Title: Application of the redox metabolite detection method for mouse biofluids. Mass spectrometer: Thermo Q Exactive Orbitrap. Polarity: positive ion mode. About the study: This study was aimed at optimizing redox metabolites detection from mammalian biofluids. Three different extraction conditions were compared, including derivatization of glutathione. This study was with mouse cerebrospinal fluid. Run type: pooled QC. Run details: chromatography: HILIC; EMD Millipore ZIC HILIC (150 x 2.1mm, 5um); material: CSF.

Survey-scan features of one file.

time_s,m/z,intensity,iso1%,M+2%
1051,198.001,2.1e5,-,-
1061,139.123,3.1e5,-,-
1064,274.994,1.3e5,-,-
1064,139.018,1.0e5,-,-
1066,143.039,3.4e5,-,-
1079,351.937,1.3e5,-,-
1081,197.017,1.7e5,-,-
1084,139.123,2.8e5,-,-
1084,374.903,1.8e5,-,-
1084,274.944,1.4e5,-,-
1085,233.967,1.2e5,-,-
1093,139.018,1.1e5,-,-
1099,414.005,9.8e4,-,-
1101,114.091,5.0e5,-,-
1110,139.123,3.2e5,-,-
1114,273.960,1.3e5,-,-
1117,165.087,1.6e5,-,-
1119,297.959,1.3e5,-,-
1135,296.925,2.3e5,-,-
1135,136.950,1.4e5,-,-
1137,362.897,1.1e5,-,-
1140,202.921,2.6e5,-,-
1141,218.948,1.9e5,-,-
1141,186.944,1.3e5,-,-
1144,128.953,5.5e6,-,-
1144,180.964,2.0e5,-,-
1144,268.893,1.6e5,-,-
1146,140.971,2.1e5,-,-
1146,308.885,1.5e5,-,-
1146,374.857,1.1e5,-,-
1146,484.895,1.0e5,-,-
1149,286.928,1.2e5,-,-
1156,128.948,1.2e5,-,-
1159,711.754,1.1e5,-,-
1162,128.948,1.9e5,-,-
1165,709.782,1.1e5,-,-
1165,848.718,1.0e5,-,-
1167,119.085,2.1e5,-,-
1167,698.764,1.8e5,-,-
1167,760.791,1.6e5,-,-
1167,791.792,1.1e5,-,-
1168,844.773,1.5e5,-,-
1168,632.846,1.4e5,-,-
1168,466.841,1.2e5,-,-
1168,780.801,1.1e5,-,-
1170,594.801,1.4e5,-,-
1170,707.810,1.4e5,-,-
1170,625.786,1.3e5,-,-
1170,729.792,1.2e5,-,-
1170,749.801,1.1e5,-,-
1171,114.091,6.4e5,-,-
1171,614.809,4.6e5,-,-
1171,464.882,2.4e5,-,-
1171,605.791,1.8e5,-,-
1171,665.819,1.4e5,-,-
1171,886.764,1.1e5,-,-
1173,358.892,4.0e5,-,-
1173,718.801,1.3e5,-,-
1173,623.827,1.3e5,-,-
1176,168.946,4.1e6,-,-
1176,318.899,1.0e6,-,-
1176,592.802,4.8e5,-,-
1176,130.958,2.7e5,-,-
1176,128.949,1.8e5,-,-
1176,398.884,1.5e5,-,-
1176,526.883,1.5e5,-,-
1176,380.899,1.5e5,-,-
1176,236.921,1.2e5,-,-
1176,276.914,1.2e5,-,-
1176,716.828,1.0e5,-,-
1177,234.077,1.5e5,-,-
1177,447.849,1.1e5,-,-
1179,128.948,2.8e5,-,-
1181,128.953,4.0e7,1,-
1181,208.938,8.3e5,-,-
1181,402.881,7.3e5,7,-
1181,314.902,4.5e5,-,-
1181,676.809,2.9e5,-,-
1181,720.774,2.7e5,-,-
1181,654.828,2.5e5,13,-
1181,764.737,2.5e5,15,-
1181,541.819,2.3e5,-,-
1181,420.866,2.3e5,-,-
1181,826.738,2.0e5,-,-
1181,603.819,1.5e5,-,-
1181,583.810,1.2e5,-,-
1181,519.839,1.2e5,-,-
1181,696.819,1.2e5,-,-
1181,550.837,1.2e5,-,-
1181,212.935,1.0e5,-,-
1182,234.917,9.1e6,2,-
1182,274.910,7.0e6,3,-
1182,340.881,3.4e6,3,2
1182,380.874,2.3e6,4,-
1182,446.845,1.9e6,-,-
1182,552.810,1.2e6,-,-
1182,486.838,1.2e6,-,-
1182,424.863,8.1e5,-,-
1182,658.773,6.2e5,-,-
1182,296.917,5.9e5,-,-
1182,252.928,5.6e5,-,-
1182,530.828,4.8e5,-,-
1182,636.792,4.7e5,9,-
1182,508.846,4.3e5,-,-
1182,592.828,4.1e5,-,-
1182,570.846,3.4e5,9,-
1182,698.791,3.0e5,-,-
1182,128.958,2.9e5,-,-
1182,804.756,2.5e5,-,-
1182,354.894,2.3e5,-,-
1182,742.756,1.6e5,-,-
1182,499.827,1.6e5,-,-
1182,581.837,1.5e5,-,-
1182,561.828,1.5e5,-,-
1182,157.083,1.5e5,-,-
1182,687.800,1.5e5,-,-
1182,645.810,1.4e5,-,-
1182,667.792,1.4e5,-,-
1182,771.782,1.3e5,19,-
1182,906.775,1.2e5,-,-
1182,802.783,1.2e5,-,-
1182,128.960,1.1e5,-,-
1182,793.765,1.1e5,-,-
1182,740.784,1.0e5,-,-
1182,932.702,1.0e5,-,-
1182,128.992,1.0e5,-,-
1182,488.838,1.0e5,-,-
1185,738.810,1.7e5,-,-
1185,813.774,1.1e5,-,-
1187,486.864,2.8e5,-,-
1187,782.774,2.3e5,-,-
1187,656.801,1.6e5,-,-
1187,822.792,1.5e5,-,-
1187,548.865,1.1e5,-,-
1187,928.757,1.1e5,-,-
1190,833.784,1.4e5,-,-
1191,128.949,1.6e5,-,-
1191,634.819,1.4e5,-,-
1205,144.927,7.6e5,-,-
1211,396.848,2.1e5,-,-
1211,356.855,2.1e5,-,-
1211,462.820,1.5e5,-,-
1211,568.783,1.2e5,-,-
1212,250.891,4.7e5,-,-
1212,290.884,4.5e5,-,-
1215,184.920,2.3e5,-,-
1218,144.927,1.8e6,1,-
1218,372.829,1.1e5,-,-
1220,266.865,2.8e5,-,-
1220,306.857,1.9e5,-,-
1226,146.925,1.2e5,-,-
1227,78.956,9.8e4,-,-
1230,160.901,1.1e6,-,-
1230,282.839,1.7e5,-,-
1230,200.894,1.6e5,-,-
1230,322.831,1.1e5,-,-
1232,162.899,1.9e5,-,-
1232,250.050,1.6e5,-,-
1236,176.875,2.9e5,-,-
